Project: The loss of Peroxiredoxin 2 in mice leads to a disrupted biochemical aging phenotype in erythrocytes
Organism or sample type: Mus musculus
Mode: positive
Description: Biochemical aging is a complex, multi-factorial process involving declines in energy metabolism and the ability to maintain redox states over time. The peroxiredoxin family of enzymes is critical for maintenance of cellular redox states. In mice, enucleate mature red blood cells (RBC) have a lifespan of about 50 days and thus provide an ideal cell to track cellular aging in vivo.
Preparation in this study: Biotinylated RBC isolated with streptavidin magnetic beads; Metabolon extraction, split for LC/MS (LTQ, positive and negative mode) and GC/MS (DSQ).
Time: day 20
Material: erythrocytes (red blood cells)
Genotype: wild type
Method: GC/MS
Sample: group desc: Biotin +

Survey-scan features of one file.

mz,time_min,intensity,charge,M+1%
51.1,3.51,1.2e5,-,-
111.1,3.51,9.8e4,-,-
67.0,3.51,8.4e4,-,-
52.2,3.52,1.0e5,-,-
267.1,3.52,6.1e4,1,26
51.8,3.52,7.7e4,-,-
242.2,3.53,7.0e4,-,-
221.0,3.53,6.7e4,-,-
164.1,3.53,2.4e5,-,-
165.1,3.53,1.6e5,1,10
151.1,3.54,2.8e5,1,10
178.2,3.54,1.8e5,1,14
132.2,3.54,6.8e4,-,-
169.2,3.54,6.4e4,-,-
63.2,3.54,8.6e4,-,-
78.1,3.55,2.7e5,-,-
186.3,3.55,1.3e5,-,-
187.3,3.55,7.9e4,-,-
155.2,3.55,2.4e5,-,-
129.2,3.56,2.7e5,-,-
96.1,3.56,1.3e5,-,-
79.3,3.56,7.2e4,-,-
82.1,3.56,1.8e5,-,-
83.1,3.56,1.6e5,-,-
125.9,3.56,1.4e5,-,-
67.1,3.56,1.3e5,-,-
88.1,3.56,1.1e5,-,-
127.0,3.56,1.1e5,-,-
81.1,3.56,1.0e5,-,-
66.1,3.56,8.6e4,-,-
80.0,3.56,6.2e4,-,-
126.1,3.57,7.1e4,-,-
206.3,3.58,1.0e5,-,-
51.1,3.58,8.9e4,-,-
90.9,3.58,7.8e4,-,-
120.3,3.58,7.0e4,-,-
189.0,3.59,8.3e4,-,-
66.1,3.59,1.1e5,-,-
169.8,3.59,7.5e4,-,-
190.2,3.60,9.3e4,-,-
283.1,3.60,9.3e4,-,-
170.1,3.61,1.2e5,1,19
187.3,3.61,6.4e4,-,-
132.1,3.61,6.7e4,-,-
149.1,3.62,1.6e5,-,-
93.1,3.62,7.9e4,-,-
205.4,3.62,6.6e4,-,-
120.1,3.63,2.2e5,-,-
105.0,3.63,2.0e5,1,13
133.1,3.63,8.7e4,-,-
51.1,3.63,7.7e4,-,-
117.1,3.63,6.1e4,-,-
104.0,3.63,6.0e4,-,-
105.3,3.64,8.7e4,-,-
146.1,3.64,7.4e4,-,-
129.1,3.64,1.2e5,-,-
144.2,3.64,1.1e5,-,-
189.2,3.64,9.2e4,-,-
67.1,3.64,8.6e4,-,-
96.2,3.65,8.7e4,-,-
66.0,3.65,1.4e5,-,-
70.1,3.66,2.6e5,-,-
54.2,3.66,8.4e4,-,-
63.0,3.66,7.4e4,-,-
117.0,3.66,6.4e4,-,-
282.2,3.66,9.0e4,-,-
78.9,3.66,6.4e4,-,-
101.0,3.67,9.1e4,-,-
85.0,3.67,7.8e4,-,-
57.1,3.67,1.8e5,-,-
102.1,3.67,1.3e5,-,-
221.3,3.67,7.5e4,-,-
159.2,3.67,2.0e5,-,-
128.5,3.67,1.4e5,-,-
114.1,3.67,9.1e4,-,-
128.9,3.68,2.1e5,-,-
157.4,3.68,2.0e5,-,-
100.1,3.68,1.7e5,-,-
173.3,3.68,1.4e5,-,-
101.4,3.68,1.3e5,-,-
145.2,3.68,1.2e5,-,-
156.2,3.68,9.4e4,-,-
160.0,3.68,8.5e4,-,-
115.6,3.68,8.1e4,-,-
188.8,3.69,6.0e4,-,-
280.1,3.70,1.1e5,-,-
194.2,3.70,6.8e4,-,-
279.0,3.70,6.6e4,-,-
208.1,3.70,2.2e5,-,-
249.1,3.70,1.8e5,1,27
279.6,3.70,8.8e4,-,-
205.8,3.70,8.5e4,-,-
84.2,3.71,1.0e5,-,-
267.2,3.71,8.9e4,1,24
83.5,3.71,6.1e4,-,-
83.1,3.71,1.3e5,-,-
70.8,3.71,1.3e5,-,-
103.0,3.72,3.0e5,-,-
132.1,3.72,2.8e5,-,-
190.1,3.72,2.8e5,-,-
